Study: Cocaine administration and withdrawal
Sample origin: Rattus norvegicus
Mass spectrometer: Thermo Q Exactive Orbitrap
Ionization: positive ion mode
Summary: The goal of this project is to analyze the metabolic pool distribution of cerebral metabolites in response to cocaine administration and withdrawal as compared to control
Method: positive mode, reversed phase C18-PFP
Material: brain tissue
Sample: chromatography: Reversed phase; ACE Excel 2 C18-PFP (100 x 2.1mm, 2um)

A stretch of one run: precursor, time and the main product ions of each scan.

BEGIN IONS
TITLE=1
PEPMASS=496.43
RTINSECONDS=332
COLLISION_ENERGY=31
184.09 36
478.34 100
479.37 5
END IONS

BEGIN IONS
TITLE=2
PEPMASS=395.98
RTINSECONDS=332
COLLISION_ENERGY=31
134.19 63
135.13 27
153.14 87
264.84 58
323.27 37
324.15 39
363.35 100
364.37 40
377.29 83
379.17 83
END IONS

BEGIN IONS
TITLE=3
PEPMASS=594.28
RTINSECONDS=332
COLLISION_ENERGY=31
216.67 13
288.92 73
359.99 3
360.96 23
431.71 2
432.87 22
504.19 3
505.05 14
576.40 16
577.05 100
END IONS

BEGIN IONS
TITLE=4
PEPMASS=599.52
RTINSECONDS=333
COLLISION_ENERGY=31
218.03 15
335.31 16
361.75 20
493.05 15
549.35 16
553.24 19
566.65 23
575.63 12
581.04 100
599.56 38
END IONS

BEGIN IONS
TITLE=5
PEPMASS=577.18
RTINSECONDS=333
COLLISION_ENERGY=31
265.31 53
473.22 54
519.52 31
520.41 100
530.34 40
545.08 58
547.30 30
559.53 71
560.65 36
577.52 40
END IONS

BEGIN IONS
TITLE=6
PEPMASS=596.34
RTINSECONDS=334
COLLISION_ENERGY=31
216.84 8
288.87 33
289.92 26
360.84 10
361.91 9
433.00 11
433.96 11
505.98 10
577.08 19
578.06 100
END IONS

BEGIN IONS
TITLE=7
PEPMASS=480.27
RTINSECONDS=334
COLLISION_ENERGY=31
265.30 2
308.43 2
339.33 81
419.28 8
447.18 4
462.18 100
END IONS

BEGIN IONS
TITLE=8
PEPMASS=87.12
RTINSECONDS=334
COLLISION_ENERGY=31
55.07 100
57.20 7
69.07 54
END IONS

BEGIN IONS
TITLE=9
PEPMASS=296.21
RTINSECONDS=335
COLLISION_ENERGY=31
123.06 2
165.15 2
183.12 2
243.28 7
261.27 13
279.20 100
END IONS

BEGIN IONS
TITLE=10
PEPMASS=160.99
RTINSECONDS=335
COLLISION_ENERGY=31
114.15 2
117.12 3
118.12 2
128.25 7
129.04 100
133.09 2
142.21 4
143.09 8
END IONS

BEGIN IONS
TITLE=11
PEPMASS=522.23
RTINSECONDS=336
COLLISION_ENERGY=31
216.35 7
217.00 4
288.25 4
288.92 32
360.28 4
361.06 7
433.04 9
489.38 6
503.28 6
504.92 100
END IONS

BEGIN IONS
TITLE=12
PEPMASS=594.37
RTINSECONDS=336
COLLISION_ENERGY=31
216.74 13
288.26 7
288.94 64
360.76 27
432.55 10
433.16 13
504.93 18
561.44 19
576.36 19
577.08 100
END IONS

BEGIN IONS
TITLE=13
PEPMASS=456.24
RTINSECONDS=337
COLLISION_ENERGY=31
439.03 100
END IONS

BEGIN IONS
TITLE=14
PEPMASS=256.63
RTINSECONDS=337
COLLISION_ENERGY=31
88.10 100
102.10 85
116.12 42
130.15 21
172.27 17
186.16 22
238.39 18
239.16 33
242.08 18
256.28 86
END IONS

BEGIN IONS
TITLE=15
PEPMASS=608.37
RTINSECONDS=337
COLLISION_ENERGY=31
293.30 3
463.45 2
558.68 5
559.46 10
575.46 7
576.60 5
577.41 2
589.43 6
590.42 40
591.24 100
END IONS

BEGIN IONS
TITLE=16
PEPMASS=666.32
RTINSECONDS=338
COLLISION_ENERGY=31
216.78 14
288.25 14
288.95 80
360.89 33
431.29 9
432.78 40
504.99 26
576.91 19
648.33 17
649.07 100
END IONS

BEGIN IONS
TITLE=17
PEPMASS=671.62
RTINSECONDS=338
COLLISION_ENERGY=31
288.57 33
291.07 44
458.53 27
543.41 23
581.13 39
627.95 46
635.46 25
652.50 95
653.13 100
671.76 28
END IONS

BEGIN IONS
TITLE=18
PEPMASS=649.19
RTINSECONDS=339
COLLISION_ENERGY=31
321.21 39
395.28 15
587.91 17
612.45 10
615.68 12
616.60 17
617.53 11
630.52 14
631.61 25
647.63 100
END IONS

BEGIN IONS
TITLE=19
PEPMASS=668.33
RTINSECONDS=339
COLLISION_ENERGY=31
288.99 41
289.94 24
361.05 17
432.96 15
433.92 19
505.00 10
506.11 17
578.11 12
649.34 18
650.08 100
END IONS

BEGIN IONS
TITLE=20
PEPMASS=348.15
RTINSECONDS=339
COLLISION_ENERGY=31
223.03 3
277.23 3
279.20 3
297.27 3
304.99 3
315.15 4
317.19 3
329.20 8
331.01 100
343.25 4
END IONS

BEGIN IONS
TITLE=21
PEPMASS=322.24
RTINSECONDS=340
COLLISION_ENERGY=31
121.15 3
149.13 3
161.15 4
167.07 3
203.25 5
207.21 6
221.25 9
269.33 11
287.26 14
305.25 100
END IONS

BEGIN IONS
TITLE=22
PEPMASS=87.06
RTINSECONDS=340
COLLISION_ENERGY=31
55.06 100
57.18 9
69.17 63
END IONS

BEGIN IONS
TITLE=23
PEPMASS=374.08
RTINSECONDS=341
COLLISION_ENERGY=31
338.76 2
339.38 25
341.05 3
357.09 100
END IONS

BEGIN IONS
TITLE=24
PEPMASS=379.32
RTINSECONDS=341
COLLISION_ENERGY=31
145.05 16
216.82 15
288.95 12
289.98 9
343.16 15
347.27 17
360.44 23
361.17 100
362.14 32
365.12 11
END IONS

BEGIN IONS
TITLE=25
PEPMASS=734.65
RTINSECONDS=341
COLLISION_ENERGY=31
343.24 34
345.32 31
453.30 25
578.48 25
689.54 31
701.54 100
703.44 47
715.50 66
716.79 44
717.56 38
END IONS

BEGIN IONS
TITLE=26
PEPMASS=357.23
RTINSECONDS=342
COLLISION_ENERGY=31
121.14 2
135.26 3
149.20 2
163.22 2
247.31 32
265.25 100
283.09 48
324.98 4
339.27 67
END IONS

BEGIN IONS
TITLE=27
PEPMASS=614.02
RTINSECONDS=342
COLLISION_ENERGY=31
257.24 8
402.86 20
580.48 25
581.43 23
594.49 24
595.18 100
596.10 8
596.73 13
597.58 8
613.64 16
END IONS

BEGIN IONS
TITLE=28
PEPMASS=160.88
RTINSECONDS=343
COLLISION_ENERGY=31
114.16 3
117.11 3
118.14 3
128.09 5
129.02 100
133.06 2
142.13 3
143.09 7
END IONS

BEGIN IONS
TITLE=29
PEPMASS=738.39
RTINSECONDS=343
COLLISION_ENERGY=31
288.24 14
288.97 100
360.97 41
432.32 15
433.00 46
504.96 36
577.02 27
649.13 13
720.44 19
721.11 89
END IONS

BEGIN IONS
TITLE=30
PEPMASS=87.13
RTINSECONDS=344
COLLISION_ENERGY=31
55.15 100
57.08 9
69.09 59
END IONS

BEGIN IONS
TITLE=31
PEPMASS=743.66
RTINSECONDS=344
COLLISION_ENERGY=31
288.99 17
290.55 29
434.17 35
507.04 21
583.58 19
671.54 45
675.49 15
693.03 21
724.54 14
725.34 100
END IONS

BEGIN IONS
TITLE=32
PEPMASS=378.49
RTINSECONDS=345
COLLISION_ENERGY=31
288.93 23
333.10 24
345.43 41
346.18 79
347.26 100
348.86 34
359.47 57
360.62 74
361.29 99
362.30 31
END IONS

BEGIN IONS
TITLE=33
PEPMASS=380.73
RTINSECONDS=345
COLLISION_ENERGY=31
164.20 33
200.28 100
201.24 8
227.78 6
313.28 9
347.35 13
348.36 21
349.28 20
363.29 17
380.37 7
END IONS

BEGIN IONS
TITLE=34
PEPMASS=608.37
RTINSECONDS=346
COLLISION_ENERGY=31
547.03 3
551.29 3
558.38 2
559.44 9
575.29 5
577.30 3
588.98 4
589.63 5
590.40 25
591.21 100
END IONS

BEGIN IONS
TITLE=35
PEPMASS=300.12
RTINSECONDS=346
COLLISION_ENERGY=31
267.12 2
283.05 100
END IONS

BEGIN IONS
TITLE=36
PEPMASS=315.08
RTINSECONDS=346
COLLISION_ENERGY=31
117.16 10
159.09 94
173.19 100
185.22 12
241.19 16
253.19 23
255.11 65
265.16 16
283.14 27
297.23 30
END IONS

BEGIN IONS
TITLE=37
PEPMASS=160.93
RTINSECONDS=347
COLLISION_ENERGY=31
117.10 2
128.99 100
142.01 2
143.04 4
END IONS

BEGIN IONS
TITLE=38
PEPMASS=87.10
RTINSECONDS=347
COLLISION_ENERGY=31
55.09 100
57.16 9
69.20 61
END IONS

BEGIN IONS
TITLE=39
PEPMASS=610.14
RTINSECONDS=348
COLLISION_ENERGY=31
221.16 2
267.04 7
281.15 4
355.03 38
559.42 3
591.19 100
592.20 41
END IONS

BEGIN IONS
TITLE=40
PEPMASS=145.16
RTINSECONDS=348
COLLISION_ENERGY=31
85.11 100
86.08 7
99.15 3
103.18 5
127.06 50
END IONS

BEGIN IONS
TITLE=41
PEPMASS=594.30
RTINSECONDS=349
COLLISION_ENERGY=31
288.94 46
360.92 15
432.80 18
504.91 12
535.25 23
560.65 9
561.48 46
562.46 19
575.40 7
576.98 100
END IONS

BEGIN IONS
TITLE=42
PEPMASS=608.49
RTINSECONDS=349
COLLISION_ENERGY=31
559.54 11
575.41 7
576.52 2
589.36 7
590.39 25
591.20 100
END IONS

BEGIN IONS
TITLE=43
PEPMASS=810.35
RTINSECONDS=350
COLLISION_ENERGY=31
288.87 100
360.84 42
432.95 42
505.00 40
552.29 19
577.02 25
649.16 17
720.69 15
749.49 18
793.06 75
END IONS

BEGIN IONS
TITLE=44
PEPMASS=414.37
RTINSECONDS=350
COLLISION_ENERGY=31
295.30 52
301.18 99
319.34 28
369.29 40
371.18 100
381.12 36
382.18 23
383.20 30
395.31 31
396.61 35
END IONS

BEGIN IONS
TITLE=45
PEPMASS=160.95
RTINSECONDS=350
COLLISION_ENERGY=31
117.04 2
118.09 2
127.99 4
129.02 100
142.19 3
143.06 6
144.14 3
END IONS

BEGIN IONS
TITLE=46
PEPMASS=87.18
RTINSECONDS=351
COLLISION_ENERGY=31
55.13 100
57.08 11
69.09 54
END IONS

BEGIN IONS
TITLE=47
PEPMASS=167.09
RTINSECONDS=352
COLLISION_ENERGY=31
120.08 9
121.22 3
134.92 100
148.46 3
149.08 41
152.94 3
END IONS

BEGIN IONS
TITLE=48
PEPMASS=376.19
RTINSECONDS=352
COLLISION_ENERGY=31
231.13 23
265.32 32
275.25 20
325.21 20
327.48 18
345.31 100
347.59 21
353.33 18
357.40 26
359.06 44
END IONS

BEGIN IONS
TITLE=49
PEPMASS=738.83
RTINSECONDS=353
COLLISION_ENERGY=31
288.96 45
345.22 31
432.89 34
597.55 35
677.02 25
705.44 31
707.58 26
719.56 31
720.53 24
721.32 100
END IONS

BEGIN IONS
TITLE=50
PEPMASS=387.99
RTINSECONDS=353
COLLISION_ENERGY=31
296.49 25
327.03 55
341.48 40
342.76 32
355.09 54
357.14 30
358.96 86
369.19 37
370.26 60
371.24 100
END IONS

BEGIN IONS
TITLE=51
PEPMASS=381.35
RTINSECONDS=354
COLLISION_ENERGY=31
265.16 22
277.49 33
306.83 22
335.00 28
339.16 46
348.23 37
349.22 100
362.95 78
364.30 23
371.57 59
END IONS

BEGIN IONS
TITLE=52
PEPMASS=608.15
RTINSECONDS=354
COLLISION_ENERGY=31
549.22 10
557.26 6
559.40 16
574.59 8
575.41 11
576.40 4
588.65 15
589.25 72
590.62 57
591.28 100
END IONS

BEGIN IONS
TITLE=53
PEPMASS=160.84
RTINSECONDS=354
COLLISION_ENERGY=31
114.12 2
117.08 3
118.10 2
128.06 5
129.08 100
142.06 3
143.03 7
END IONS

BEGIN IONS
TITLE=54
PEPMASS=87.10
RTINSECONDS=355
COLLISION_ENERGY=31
55.08 100
57.22 11
69.08 52
END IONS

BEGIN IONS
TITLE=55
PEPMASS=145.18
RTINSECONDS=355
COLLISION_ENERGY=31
85.09 100
86.09 6
99.05 3
101.01 3
103.08 5
127.04 51
END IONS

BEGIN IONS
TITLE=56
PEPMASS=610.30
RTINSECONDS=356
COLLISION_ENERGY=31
311.40 8
339.22 10
355.03 8
356.15 4
560.45 5
561.46 4
575.52 11
591.37 29
592.23 100
593.27 28
END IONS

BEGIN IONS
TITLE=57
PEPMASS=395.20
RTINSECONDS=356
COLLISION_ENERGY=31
153.18 100
264.13 4
264.85 19
END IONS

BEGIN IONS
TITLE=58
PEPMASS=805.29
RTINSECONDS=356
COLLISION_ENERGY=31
409.07 40
705.26 40
730.69 43
732.43 44
772.14 65
784.81 54
786.04 86
787.21 46
788.01 100
805.22 43
END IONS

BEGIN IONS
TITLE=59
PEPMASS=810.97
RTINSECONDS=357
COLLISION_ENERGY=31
416.81 23
417.48 100
611.65 3
612.49 3
END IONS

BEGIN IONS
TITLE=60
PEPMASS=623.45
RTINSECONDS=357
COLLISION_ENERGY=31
314.05 5
370.10 13
370.77 4
426.24 100
453.17 2
475.11 3
514.87 2
587.11 5
END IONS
